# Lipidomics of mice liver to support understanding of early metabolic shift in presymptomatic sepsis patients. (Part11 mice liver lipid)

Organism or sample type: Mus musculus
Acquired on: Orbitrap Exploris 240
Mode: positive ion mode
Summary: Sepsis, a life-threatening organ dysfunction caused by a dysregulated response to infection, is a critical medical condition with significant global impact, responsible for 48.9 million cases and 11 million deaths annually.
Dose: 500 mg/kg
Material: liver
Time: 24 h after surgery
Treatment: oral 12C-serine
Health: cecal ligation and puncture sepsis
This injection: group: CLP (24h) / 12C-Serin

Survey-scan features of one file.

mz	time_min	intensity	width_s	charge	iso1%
1006.879	16.28	7.4e5	5	1	82
907.716	16.28	6.6e5	5	1	65
992.865	16.28	3.2e5	5	1	80
685.436	16.28	1.8e5	12	-	-
338.342	16.28	1.7e5	11	-	-
981.789	16.29	3.0e5	4	1	68
216.923	16.29	2.5e5	12	-	-
997.762	16.29	2.4e5	5	1	54
912.801	16.30	3.9e5	6	1	83
1032.895	16.30	2.5e5	5	1	79
917.756	16.30	2.2e5	4	1	61
278.893	16.30	2.1e5	12	-	-
932.765	16.30	1.3e5	8	-	-
721.580	16.31	3.5e5	12	-	-
856.818	16.34	6.0e5	4	-	-
499.314	16.34	1.5e5	11	-	-
798.261	16.34	1.4e5	5	3	85
897.665	16.34	1.4e5	8	-	-
732.545	16.34	1.4e5	9	-	-
884.854	16.35	7.0e5	3	-	-
833.747	16.35	6.5e5	4	-	-
870.831	16.35	4.3e5	4	-	-
722.528	16.35	3.6e5	220	-	-
1137.320	16.35	3.1e5	3	2	181
899.875	16.35	2.4e5	3	-	-
902.743	16.35	1.7e5	3	-	-
681.844	16.35	1.6e5	5	-	-
811.104	16.35	1.4e5	10	-	-
828.791	16.36	1.3e6	4	-	-
855.813	16.36	5.5e5	4	-	-
801.693	16.36	3.9e5	6	1	70
913.893	16.36	2.2e5	3	-	-
584.473	16.36	2.1e5	11	-	-
602.447	16.36	1.9e5	5	-	-
283.175	16.36	1.7e5	11	-	-
742.675	16.36	1.6e5	11	-	-
527.435	16.36	1.3e5	11	-	-
864.801	16.37	9.0e5	4	-	-
852.799	16.37	8.3e5	5	1	48
843.683	16.37	6.4e5	3	1	61
838.784	16.37	2.9e5	3	-	-
779.576	16.37	2.0e5	5	-	-
512.416	16.38	2.7e5	291	-	-
344.228	16.38	1.7e5	5	-	-
214.090	16.38	1.7e5	13	-	-
796.739	16.39	1.3e6	5	1	57
889.801	16.39	5.1e5	5	-	-
572.437	16.39	2.8e5	11	-	-
985.230	16.39	2.7e5	6	-	-
220.935	16.39	2.4e5	72	-	-
297.082	16.39	1.4e5	14	-	-
203.086	16.40	1.0e6	4	-	-
937.698	16.40	6.0e5	6	1	70
964.717	16.40	5.8e5	5	1	70
888.802	16.40	5.0e5	5	-	-
774.689	16.40	3.7e5	5	-	-
682.180	16.40	3.1e5	7	-	-
810.601	16.40	2.8e5	9	-	-
817.275	16.40	2.8e5	6	-	-
274.274	16.40	2.4e5	60	-	-
848.516	16.40	2.2e5	28	-	-
936.566	16.40	2.1e5	9	-	-
654.333	16.40	2.1e5	7	-	-
720.539	16.40	1.9e5	9	-	-
947.729	16.41	8.8e5	4	1	81
984.892	16.41	8.1e5	5	1	56
915.815	16.41	7.2e5	5	-	-
963.713	16.41	4.3e5	4	-	-
227.451	16.41	3.1e5	5	-	-
218.699	16.41	3.1e5	3	-	-
601.519	16.41	2.8e5	3	-	-
440.358	16.41	2.7e5	44	-	-
781.582	16.41	2.5e5	9	-	-
710.395	16.41	2.2e5	12	-	-
973.745	16.42	5.2e5	5	-	-
526.432	16.42	4.0e5	289	-	-
368.425	16.42	2.1e5	19	-	-
968.864	16.44	7.2e5	5	1	69
898.721	16.44	6.7e5	6	-	-
970.877	16.44	5.3e5	5	-	-
990.731	16.44	2.7e5	2	-	-
388.254	16.44	2.0e5	58	-	-
982.880	16.45	1.3e6	5	1	83
1174.829	16.45	4.4e5	3	2	136
1178.328	16.45	2.9e5	3	-	-
484.384	16.45	2.5e5	26	-	-
745.549	16.45	1.7e5	5	-	-
931.774	16.46	1.2e6	5	1	77
947.745	16.46	7.2e5	3	1	70
708.512	16.46	2.5e5	92	-	-
224.128	16.47	1.6e5	42	-	-
705.583	16.48	3.4e5	66	-	-
1010.807	16.49	1.4e5	3	2	95
815.710	16.51	3.4e5	7	1	54
883.715	16.51	3.1e5	5	1	58
831.684	16.51	1.8e5	6	1	57
862.786	16.52	7.9e5	5	1	59
810.755	16.52	5.2e5	11	1	53
867.741	16.52	5.2e5	5	1	57
836.770	16.52	3.5e5	6	1	54
